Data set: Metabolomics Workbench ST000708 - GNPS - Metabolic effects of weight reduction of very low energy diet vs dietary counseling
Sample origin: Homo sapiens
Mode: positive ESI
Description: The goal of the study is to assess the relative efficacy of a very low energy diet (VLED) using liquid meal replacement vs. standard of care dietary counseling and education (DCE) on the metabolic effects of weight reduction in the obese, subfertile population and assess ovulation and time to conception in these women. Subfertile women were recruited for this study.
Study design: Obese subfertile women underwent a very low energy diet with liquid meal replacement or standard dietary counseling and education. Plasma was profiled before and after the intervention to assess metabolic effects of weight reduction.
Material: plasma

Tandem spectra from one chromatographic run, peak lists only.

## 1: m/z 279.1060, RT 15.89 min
**<25%** 201.046, 219.053, 219.090
**>25%** 98.976, 149.023, 158.996, 159.032

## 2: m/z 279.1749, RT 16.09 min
**<25%** 201.046, 219.054, 219.090
**>25%** 98.976, 149.023, 158.995, 159.033

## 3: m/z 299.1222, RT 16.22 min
**<25%** 96.951, 153.012, 180.978, 238.936
**>25%** 130.938, 187.001, 243.064, 299.126

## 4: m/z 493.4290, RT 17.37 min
**<25%** 103.131, 364.176, 420.236, 476.303
**>25%** 102.128

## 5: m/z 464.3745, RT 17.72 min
**<25%** 88.111, 147.064, 207.035, 326.983, 341.019, 342.016, 429.083
**>25%** 74.098, 343.013, 431.092, 447.120, 464.373

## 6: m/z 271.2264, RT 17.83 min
**<25%** 81.073, 84.082, 88.111, 102.090, 116.073, 169.965, 170.079, 170.090, 211.111, 212.101, 212.120, 226.985, 253.160, 253.182, 254.215
**>25%** 127.086, 128.955, 169.099, 210.987, 229.120, 229.150, 253.218, 254.148

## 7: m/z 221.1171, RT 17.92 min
**<25%** 62.982, 91.062, 102.967, 105.069, 121.062, 121.073, 160.997, 161.034, 165.094, 179.094, 193.156
**>25%** 82.998, 98.977, 100.973, 101.008, 143.019, 143.056, 161.096, 203.080, 203.112, 221.117

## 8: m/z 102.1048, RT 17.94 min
**<25%** 60.084
**>25%** 60.048

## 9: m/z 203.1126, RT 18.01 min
**<25%** 101.950, 102.091, 102.967, 111.007, 125.020, 143.021, 161.072
**>25%** 83.000, 101.009, 143.055, 203.111

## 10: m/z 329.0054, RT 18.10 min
**<25%** 176.987, 177.000, 268.954
**>25%** 98.985, 174.991, 251.002, 252.999, 329.004

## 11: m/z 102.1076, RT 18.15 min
**<25%** 60.083
**>25%** 60.047

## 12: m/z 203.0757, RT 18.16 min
**<25%** 98.978, 101.951, 111.005, 143.021, 161.962, 203.076
**>25%** 83.000, 101.010, 143.055

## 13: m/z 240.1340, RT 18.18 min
**<25%** 149.026, 180.985, 195.118, 198.085, 198.137, 223.109
**>25%** 85.041, 127.087, 240.136

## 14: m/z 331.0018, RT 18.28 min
**<25%** 91.054, 92.059, 150.026, 174.994, 206.090, 254.993
**>25%** 98.985, 149.023, 176.989, 252.996, 314.145, 331.002

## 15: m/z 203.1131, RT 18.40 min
**<25%** 60.054, 101.951, 101.973, 102.090, 111.005, 125.021, 143.019, 143.083, 145.060, 161.100, 162.003, 170.109
**>25%** 82.999, 101.008, 143.055, 203.112

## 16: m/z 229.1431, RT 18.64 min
**<25%** 55.056, 79.058, 83.087, 85.042, 88.079, 96.083, 100.074, 102.101, 111.050, 127.083, 127.954, 128.072, 141.056, 141.087, 142.089, 144.106, 151.046, 168.877, 168.987, 169.040, 169.096, 170.068, 170.094, 183.091, 186.890, 187.088, 197.093, 211.090, 211.162, 212.072, 212.095, 212.125, 212.172
**>25%** 187.105, 187.141, 229.147
